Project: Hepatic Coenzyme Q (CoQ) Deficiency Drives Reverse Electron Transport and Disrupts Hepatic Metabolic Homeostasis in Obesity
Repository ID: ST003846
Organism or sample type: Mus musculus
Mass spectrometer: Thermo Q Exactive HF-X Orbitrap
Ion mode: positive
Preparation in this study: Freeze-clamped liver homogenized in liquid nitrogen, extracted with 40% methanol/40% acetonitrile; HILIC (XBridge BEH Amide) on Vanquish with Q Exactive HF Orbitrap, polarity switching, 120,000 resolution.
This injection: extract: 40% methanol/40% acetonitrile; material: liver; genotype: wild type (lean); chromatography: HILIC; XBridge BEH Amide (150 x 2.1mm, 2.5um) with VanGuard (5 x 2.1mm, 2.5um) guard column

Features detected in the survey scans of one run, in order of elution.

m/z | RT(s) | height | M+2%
115.123 | 13 | 2.6e4 | -
140.033 | 20 | 2.7e4 | -
159.149 | 23 | 2.5e4 | -
274.975 | 41 | 7.3e4 | -
310.904 | 42 | 2.8e4 | -
386.890 | 42 | 2.4e4 | -
297.953 | 46 | 1.8e4 | -
194.118 | 54 | 5.8e4 | -
133.960 | 54 | 3.5e4 | -
139.973 | 56 | 2.1e4 | -
162.993 | 57 | 2.7e4 | -
265.887 | 58 | 3.2e4 | -
326.935 | 58 | 2.0e4 | -
131.962 | 61 | 7.6e4 | -
723.567 | 65 | 4.8e4 | -
685.436 | 66 | 1.2e5 | -
557.457 | 66 | 5.1e4 | -
675.567 | 66 | 3.5e4 | -
703.471 | 66 | 3.3e4 | -
699.567 | 66 | 2.8e4 | -
613.481 | 68 | 2.1e5 | -
523.451 | 68 | 2.0e5 | -
285.221 | 68 | 1.8e5 | -
687.496 | 68 | 1.7e5 | -
582.510 | 68 | 1.5e5 | -
267.211 | 68 | 1.5e5 | -
199.039 | 68 | 1.4e5 | -
311.258 | 68 | 1.3e5 | -
689.513 | 68 | 1.3e5 | -
541.462 | 68 | 1.1e5 | -
606.510 | 68 | 1.1e5 | -
637.481 | 68 | 1.0e5 | -
91.055 | 68 | 8.9e4 | -
283.206 | 68 | 8.9e4 | -
145.101 | 68 | 8.1e4 | -
228.196 | 68 | 7.9e4 | -
630.510 | 68 | 7.8e4 | -
119.086 | 68 | 6.7e4 | -
936.750 | 68 | 6.6e4 | -
589.482 | 68 | 6.4e4 | -
687.577 | 68 | 6.3e4 | -
408.238 | 68 | 5.8e4 | -
665.515 | 68 | 5.6e4 | -
301.216 | 68 | 5.6e4 | -
860.544 | 68 | 5.5e4 | -
591.499 | 68 | 5.5e4 | -
661.480 | 68 | 5.4e4 | -
655.470 | 68 | 5.2e4 | -
920.755 | 68 | 4.9e4 | -
131.086 | 68 | 4.8e4 | -
587.465 | 68 | 4.7e4 | -
934.736 | 68 | 4.2e4 | -
918.740 | 68 | 4.1e4 | -
133.101 | 68 | 4.0e4 | -
121.102 | 68 | 3.9e4 | -
135.081 | 68 | 3.9e4 | -
316.002 | 68 | 3.7e4 | -
952.744 | 68 | 3.3e4 | -
107.086 | 68 | 3.3e4 | -
140.033 | 68 | 2.5e4 | -
313.274 | 69 | 2.2e5 | -
575.504 | 69 | 1.8e5 | -
612.558 | 69 | 1.8e5 | -
662.573 | 69 | 1.6e5 | -
617.514 | 69 | 1.2e5 | -
369.352 | 69 | 1.1e5 | -
584.525 | 69 | 9.3e4 | -
601.519 | 69 | 6.9e4 | -
118.066 | 69 | 5.6e4 | -
631.471 | 69 | 5.3e4 | -
123.117 | 69 | 4.8e4 | -
440.228 | 69 | 4.7e4 | -
301.141 | 69 | 4.5e4 | -
105.070 | 69 | 4.1e4 | -
638.574 | 70 | 1.9e5 | -
120.081 | 70 | 1.7e5 | -
651.567 | 70 | 4.0e4 | -
858.603 | 72 | 1.8e5 | -
768.589 | 74 | 2.1e5 | -
792.590 | 74 | 1.7e5 | -
852.611 | 74 | 1.6e5 | -
165.047 | 74 | 1.5e5 | -
806.988 | 74 | 1.4e5 | -
766.574 | 74 | 1.2e5 | -
796.548 | 74 | 9.3e4 | -
748.528 | 74 | 8.4e4 | -
802.596 | 75 | 2.3e5 | -
826.595 | 75 | 2.3e5 | -
814.559 | 75 | 1.7e5 | -
238.302 | 75 | 1.5e5 | -
89.039 | 75 | 1.3e5 | -
128.062 | 75 | 1.2e5 | -
165.028 | 75 | 9.6e4 | -
165.010 | 76 | 2.2e5 | -
238.233 | 76 | 1.9e5 | -
166.042 | 76 | 1.5e5 | -
714.507 | 76 | 1.4e5 | -
870.548 | 76 | 8.4e4 | -
115.054 | 76 | 8.2e4 | -
237.195 | 76 | 6.9e4 | -
